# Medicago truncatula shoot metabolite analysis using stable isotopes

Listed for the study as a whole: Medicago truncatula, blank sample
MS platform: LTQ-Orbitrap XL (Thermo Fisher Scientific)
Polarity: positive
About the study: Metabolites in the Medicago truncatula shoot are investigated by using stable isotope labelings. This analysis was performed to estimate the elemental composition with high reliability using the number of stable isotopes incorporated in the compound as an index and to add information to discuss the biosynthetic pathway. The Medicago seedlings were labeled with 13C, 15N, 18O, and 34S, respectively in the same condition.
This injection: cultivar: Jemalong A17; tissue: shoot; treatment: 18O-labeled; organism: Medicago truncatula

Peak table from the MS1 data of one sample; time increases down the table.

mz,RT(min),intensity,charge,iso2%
805.321,23.29,1.1e5,-,-
829.310,23.29,1.1e5,-,-
468.209,23.29,1.1e5,-,-
532.232,23.31,3.6e5,1,-
664.329,23.31,2.5e5,1,12
530.228,23.31,1.7e5,1,-
626.280,23.31,1.6e5,1,-
946.384,23.31,1.4e5,1,-
209.143,23.31,1.4e5,-,-
477.211,23.31,1.3e5,1,-
460.228,23.34,2.4e5,1,16
443.202,23.34,2.3e5,-,-
465.184,23.34,2.3e5,1,-
557.270,23.34,2.3e5,1,15
581.304,23.34,1.9e5,1,-
477.200,23.34,1.9e5,1,-
574.297,23.34,1.1e5,1,-
655.301,23.37,2.7e5,1,23
354.176,23.37,2.2e5,-,-
359.132,23.37,1.4e5,-,-
653.296,23.37,1.3e5,-,-
306.192,23.40,1.0e5,-,-
397.196,23.47,6.6e5,1,10
787.187,23.47,4.5e5,1,-
793.200,23.47,2.8e5,1,18
377.181,23.47,2.6e5,-,-
186.957,23.47,1.9e5,-,-
419.178,23.47,1.7e5,-,-
499.148,23.47,1.5e5,-,-
158.962,23.47,1.4e5,-,-
276.163,23.47,1.1e5,-,-
597.210,23.50,1.4e5,-,-
503.119,23.50,1.3e5,-,-
595.205,23.50,1.3e5,-,-
373.211,23.54,6.7e5,1,-
457.157,23.54,5.7e5,1,-
436.219,23.54,5.4e5,1,-
451.218,23.54,3.3e5,1,-
213.162,23.54,2.8e5,1,-
237.065,23.54,2.4e5,2,-
211.158,23.54,2.2e5,-,-
757.176,23.54,2.0e5,1,76
433.171,23.54,2.0e5,-,-
381.144,23.54,2.0e5,1,-
395.192,23.54,1.6e5,1,-
473.200,23.54,1.5e5,-,-
468.245,23.54,1.5e5,-,-
430.244,23.54,1.3e5,-,-
371.207,23.54,1.2e5,-,-
420.274,23.54,1.1e5,-,-
367.153,23.57,1.6e5,-,-
155.132,23.57,1.4e5,-,-
418.269,23.57,1.0e5,-,-
305.150,23.60,4.5e5,1,-
329.136,23.60,2.5e5,1,-
557.270,23.60,1.1e5,-,-
628.315,23.64,2.9e5,2,-
485.285,23.64,1.6e5,1,-
631.321,23.64,1.6e5,1,-
385.198,23.64,1.6e5,-,-
525.342,23.64,1.3e5,-,-
1255.623,23.64,1.2e5,-,-
617.236,23.64,1.2e5,-,-
365.171,23.67,4.9e5,1,20
325.153,23.67,3.7e5,1,-
372.134,23.67,2.3e5,-,-
393.201,23.67,1.4e5,-,-
727.297,23.67,1.2e5,-,-
323.149,23.67,1.2e5,-,-
699.302,23.71,3.9e5,1,-
371.132,23.71,2.0e5,2,-
410.229,23.71,1.3e5,-,-
725.292,23.71,1.3e5,-,-
352.159,23.71,1.3e5,-,-
634.329,23.71,1.2e5,-,-
428.238,23.71,1.2e5,-,-
370.130,23.71,1.1e5,-,-
611.189,23.71,1.1e5,-,-
230.075,23.74,5.8e5,2,-
231.050,23.74,4.7e5,1,16
441.174,23.74,4.0e5,1,-
517.317,23.74,3.5e5,1,-
135.117,23.74,3.2e5,-,-
374.218,23.74,3.2e5,-,-
679.370,23.74,2.8e5,1,-
127.039,23.74,2.4e5,-,-
419.192,23.74,2.1e5,1,-
105.018,23.74,2.0e5,-,-
696.397,23.74,1.7e5,1,-
722.314,23.74,1.5e5,1,-
459.143,23.74,1.2e5,1,-
705.287,23.74,1.2e5,-,-
466.254,23.74,1.2e5,-,-
229.073,23.74,1.1e5,2,-
356.181,23.74,1.1e5,-,-
385.175,23.74,1.0e5,-,-
415.161,23.77,3.7e5,1,18
454.206,23.77,1.7e5,-,-
381.144,23.77,1.1e5,-,-
560.200,23.80,5.8e5,1,20
543.174,23.80,5.7e5,1,16
558.196,23.80,4.0e5,1,-
541.170,23.80,3.6e5,1,-
388.161,23.80,2.9e5,-,-
450.198,23.80,2.4e5,1,-
565.156,23.80,1.9e5,-,-
393.116,23.80,1.5e5,-,-
507.153,23.80,1.5e5,1,-
563.152,23.80,1.4e5,-,-
550.231,23.80,1.4e5,1,-
539.166,23.80,1.2e5,-,-
319.120,23.80,1.2e5,-,-
455.153,23.80,1.2e5,1,-
548.227,23.80,1.0e5,1,-
556.192,23.80,1.0e5,-,-
319.143,23.84,1.1e5,-,-
581.189,23.86,6.3e5,-,-
566.201,23.86,5.8e5,1,11
308.125,23.86,5.7e5,1,-
273.087,23.86,4.8e5,1,9
310.071,23.86,3.8e5,2,-
603.171,23.86,3.1e5,-,-
245.092,23.86,2.1e5,-,-
564.197,23.86,1.9e5,1,-
336.156,23.86,1.7e5,-,-
598.216,23.86,1.6e5,1,-
174.031,23.86,1.4e5,-,-
292.095,23.86,1.2e5,-,-
375.051,23.86,1.2e5,-,-
433.169,23.89,6.0e5,1,-
979.214,23.89,5.9e5,1,-
404.156,23.89,4.0e5,1,-
428.213,23.89,4.0e5,1,-
975.206,23.89,2.7e5,1,59
194.545,23.89,1.7e5,2,-
409.111,23.89,1.6e5,-,-
456.245,23.89,1.2e5,-,-
494.238,23.92,3.8e5,1,15
375.215,23.92,2.9e5,1,-
209.143,23.92,2.6e5,-,-
477.211,23.92,2.4e5,1,-
373.211,23.92,2.2e5,-,-
492.233,23.92,1.8e5,-,-
510.086,23.92,1.3e5,2,-
475.207,23.92,1.2e5,-,-
499.193,23.92,1.2e5,-,-
949.203,23.95,7.0e5,1,33
945.195,23.95,6.7e5,1,49
213.162,23.95,1.5e5,-,-
397.196,23.95,1.5e5,-,-
211.158,23.95,1.4e5,-,-
380.094,24.03,1.8e5,-,-
967.239,24.03,1.6e5,1,46
410.203,24.07,1.5e5,-,-
483.209,24.11,4.9e5,1,-
460.243,24.11,4.2e5,1,-
377.231,24.11,1.9e5,-,-
375.227,24.11,1.7e5,-,-
507.139,24.11,1.7e5,-,-
321.107,24.11,1.7e5,-,-
254.066,24.11,1.6e5,-,-
733.310,24.11,1.5e5,1,99
498.257,24.11,1.3e5,-,-
446.203,24.11,1.1e5,-,-
723.325,24.14,1.2e5,-,-
721.321,24.14,1.1e5,1,-
537.138,24.18,5.3e5,1,13
412.218,24.18,2.6e5,-,-
535.134,24.18,2.3e5,1,-
690.279,24.18,1.5e5,1,87
409.138,24.18,1.2e5,-,-
395.192,24.22,6.1e5,1,24
377.181,24.22,3.5e5,1,-
417.174,24.22,2.7e5,1,-
379.185,24.22,2.0e5,1,-
359.171,24.22,1.8e5,1,15
348.049,24.22,1.7e5,-,-
569.153,24.22,1.3e5,1,-
195.163,24.25,5.3e5,-,-
393.116,24.25,3.3e5,-,-
205.044,24.25,2.3e5,-,-
395.120,24.25,2.3e5,-,-
206.046,24.25,1.6e5,-,-
379.139,24.28,6.0e5,1,10
548.227,24.28,1.9e5,1,-
1267.612,24.28,1.8e5,1,-
377.135,24.28,1.5e5,-,-
1121.542,24.28,1.4e5,1,-
653.284,24.28,1.3e5,2,-
1139.564,24.28,1.2e5,-,-
1145.577,24.28,1.1e5,-,-
673.300,24.31,4.0e5,1,89
335.161,24.31,2.6e5,-,-
671.296,24.31,1.9e5,1,-
539.154,24.31,1.3e5,-,-
253.144,24.35,7.0e5,1,11
271.154,24.35,3.4e5,-,-
805.186,24.35,3.4e5,1,29
720.289,24.35,2.1e5,1,37
750.329,24.35,2.0e5,1,26
789.191,24.35,2.0e5,-,-
334.223,24.35,1.9e5,-,-
803.181,24.35,1.8e5,1,-
184.573,24.35,1.7e5,-,-
718.286,24.35,1.5e5,1,-
791.195,24.35,1.3e5,-,-
453.234,24.35,1.1e5,-,-
438.223,24.38,5.9e5,1,17
443.178,24.38,1.9e5,-,-
436.218,24.38,1.5e5,-,-
173.065,24.38,1.0e5,-,-
1101.550,24.41,1.9e5,1,-
1118.577,24.41,1.7e5,-,-
457.156,24.41,1.4e5,1,-
507.139,24.41,1.3e5,-,-
570.252,24.41,1.1e5,-,-
800.331,24.45,3.9e5,2,-
419.181,24.45,2.7e5,-,-
799.329,24.45,2.6e5,2,-
454.218,24.45,1.7e5,-,-
417.176,24.45,1.5e5,-,-
437.191,24.45,1.1e5,-,-
417.165,24.49,2.4e5,-,-
1135.569,24.49,1.7e5,1,-
798.327,24.49,1.2e5,2,-
477.211,24.49,1.1e5,-,-
485.274,24.49,1.1e5,-,-
503.248,24.49,1.0e5,-,-
566.201,24.53,2.8e5,1,-
379.185,24.53,2.5e5,1,17
655.289,24.53,2.0e5,1,-
653.285,24.53,1.7e5,-,-
1123.580,24.53,1.3e5,1,-
564.197,24.53,1.0e5,-,-
1267.612,24.60,5.7e5,1,37
717.300,24.60,5.2e5,2,-
1265.607,24.60,4.5e5,1,-
735.256,24.60,3.2e5,1,28
1416.681,24.60,2.9e5,1,36
1263.603,24.60,2.5e5,1,-
603.214,24.60,1.6e5,1,14
1412.673,24.60,1.2e5,1,-
1261.598,24.60,1.1e5,1,-
449.097,24.63,5.9e5,1,38
528.223,24.63,5.5e5,1,-
1395.646,24.63,4.7e5,1,-
526.219,24.63,3.7e5,1,-
867.299,24.63,2.9e5,1,26
353.145,24.63,2.4e5,-,-
554.214,24.63,2.4e5,1,-
1393.641,24.63,2.1e5,1,-
1414.676,24.63,2.1e5,1,-
716.298,24.63,2.0e5,2,-
447.093,24.63,1.8e5,1,-
552.210,24.63,1.5e5,1,-
306.106,24.63,1.4e5,2,-
1419.631,24.63,1.2e5,1,97
409.207,24.66,5.4e5,1,-
431.189,24.66,3.7e5,1,8
426.234,24.66,3.2e5,-,-
594.221,24.66,2.4e5,1,24
592.217,24.66,2.1e5,1,-
335.134,24.66,1.8e5,-,-
249.061,24.66,1.6e5,-,-
388.161,24.66,1.3e5,-,-
224.081,24.66,1.0e5,-,-
349.156,24.70,1.8e5,-,-
632.247,24.70,1.7e5,-,-
402.176,24.70,1.4e5,-,-
347.151,24.70,1.2e5,-,-
734.310,24.73,1.8e5,2,-
1429.664,24.73,1.0e5,1,-
226.078,24.76,5.0e5,2,-
415.182,24.76,3.8e5,-,-
516.302,24.76,2.9e5,-,-
608.202,24.76,2.4e5,1,-
339.202,24.76,2.1e5,-,-
218.567,24.76,1.7e5,-,-
295.103,24.76,1.6e5,-,-
253.128,24.76,1.3e5,-,-
255.099,24.76,1.3e5,-,-
282.098,24.76,1.3e5,-,-
555.197,24.76,1.2e5,-,-
247.108,24.76,1.1e5,-,-
368.192,24.79,2.0e5,-,-
373.147,24.79,1.4e5,-,-
215.573,24.79,1.3e5,-,-
464.286,24.79,1.3e5,-,-
480.258,24.83,3.2e5,1,-
175.148,24.83,2.8e5,-,-
720.291,24.83,2.7e5,1,78
478.254,24.83,2.1e5,1,-
751.332,24.83,1.9e5,1,95
718.285,24.83,1.8e5,-,-
485.214,24.83,1.4e5,-,-
411.212,24.83,1.3e5,-,-
571.285,24.83,1.1e5,-,-
483.209,24.83,1.0e5,-,-
370.196,24.83,1.0e5,-,-
1123.580,24.86,5.4e5,1,38
569.153,24.86,5.3e5,1,16
1129.593,24.86,3.8e5,1,47
653.283,24.86,3.7e5,2,-
567.149,24.86,2.8e5,1,-
1127.588,24.86,2.2e5,1,-
574.296,24.86,1.7e5,-,-
1121.576,24.86,1.6e5,1,-
557.270,24.86,1.5e5,-,-
555.265,24.86,1.5e5,-,-
572.292,24.86,1.4e5,-,-
519.332,24.90,2.3e5,1,-
1421.585,24.90,1.3e5,1,-
1003.475,24.90,1.2e5,1,-
989.460,24.90,1.2e5,1,-
301.176,24.90,1.1e5,-,-
1135.518,24.93,5.7e5,1,18
1416.630,24.93,4.2e5,1,34
449.097,24.93,3.6e5,1,39
726.294,24.93,1.5e5,2,-
725.292,24.93,1.2e5,2,-
513.126,24.93,1.1e5,1,-
250.085,24.97,4.9e5,2,-
441.201,24.97,4.8e5,1,15
249.083,24.97,4.0e5,2,-
478.242,24.97,3.2e5,-,-
439.197,24.97,2.9e5,1,-
476.238,24.97,2.5e5,1,-
506.274,24.97,2.1e5,1,-
193.148,24.97,1.8e5,-,-
533.381,24.97,1.8e5,1,-
479.189,24.97,1.5e5,-,-
504.270,24.97,1.5e5,1,-
919.420,24.97,1.3e5,-,-
531.377,24.97,1.3e5,-,-
481.112,24.97,1.2e5,-,-
213.162,24.97,1.2e5,-,-
1263.603,25.00,4.2e5,1,-
541.158,25.00,3.5e5,1,-
652.281,25.00,2.5e5,2,-
1261.599,25.00,2.1e5,1,-
539.154,25.00,2.0e5,1,-
1284.638,25.00,1.5e5,-,-
191.143,25.00,1.4e5,-,-
558.185,25.00,1.3e5,-,-
651.279,25.00,1.3e5,2,-
654.286,25.00,1.1e5,-,-
823.185,25.00,1.0e5,1,-
735.256,25.04,3.6e5,1,25
943.505,25.04,1.4e5,1,-
941.501,25.04,1.1e5,1,-
571.285,25.04,1.1e5,-,-
1399.654,25.08,7.2e5,1,35
718.302,25.08,6.4e5,2,-
1397.649,25.08,5.9e5,1,-
603.214,25.08,4.2e5,1,19
717.300,25.08,3.5e5,2,-
1395.645,25.08,3.5e5,1,-
1416.680,25.08,2.5e5,1,31
716.297,25.08,1.8e5,2,-
531.358,25.08,1.3e5,-,-
1073.544,25.08,1.2e5,1,108
663.375,25.08,1.1e5,-,-
1412.671,25.08,1.1e5,1,-
589.213,25.08,1.0e5,-,-
1133.564,25.12,5.2e5,1,-
867.299,25.12,2.1e5,1,27
1131.560,25.12,2.1e5,1,-
1393.641,25.12,2.0e5,1,-
1414.676,25.12,1.9e5,1,-
1152.595,25.12,1.7e5,1,-
587.261,25.12,1.7e5,2,-
1150.591,25.12,1.0e5,-,-
457.230,25.15,1.7e5,-,-
1105.558,25.15,1.2e5,1,-
835.196,25.19,7.1e5,1,-
833.192,25.19,2.4e5,1,-
735.336,25.19,1.2e5,-,-
737.341,25.19,1.1e5,-,-
989.460,25.23,6.0e5,1,-
1003.475,25.23,5.6e5,1,-
857.418,25.23,4.5e5,1,-
1289.543,25.23,3.3e5,1,25
1281.591,25.23,1.8e5,-,-
1149.548,25.23,1.2e5,1,-
539.143,25.23,1.1e5,-,-
660.272,25.23,1.1e5,2,-
523.264,25.27,2.7e5,-,-
732.310,25.27,1.8e5,1,-
730.306,25.27,1.4e5,-,-
180.031,25.27,1.1e5,-,-
168.523,25.27,1.1e5,-,-
483.198,25.31,4.9e5,1,13
481.194,25.31,4.3e5,1,-
478.242,25.31,3.0e5,1,-
463.220,25.31,2.9e5,1,-
476.238,25.31,2.3e5,1,-
249.083,25.31,1.5e5,-,-
250.085,25.31,1.3e5,-,-
652.281,25.34,5.6e5,2,-
1135.569,25.34,5.5e5,1,22
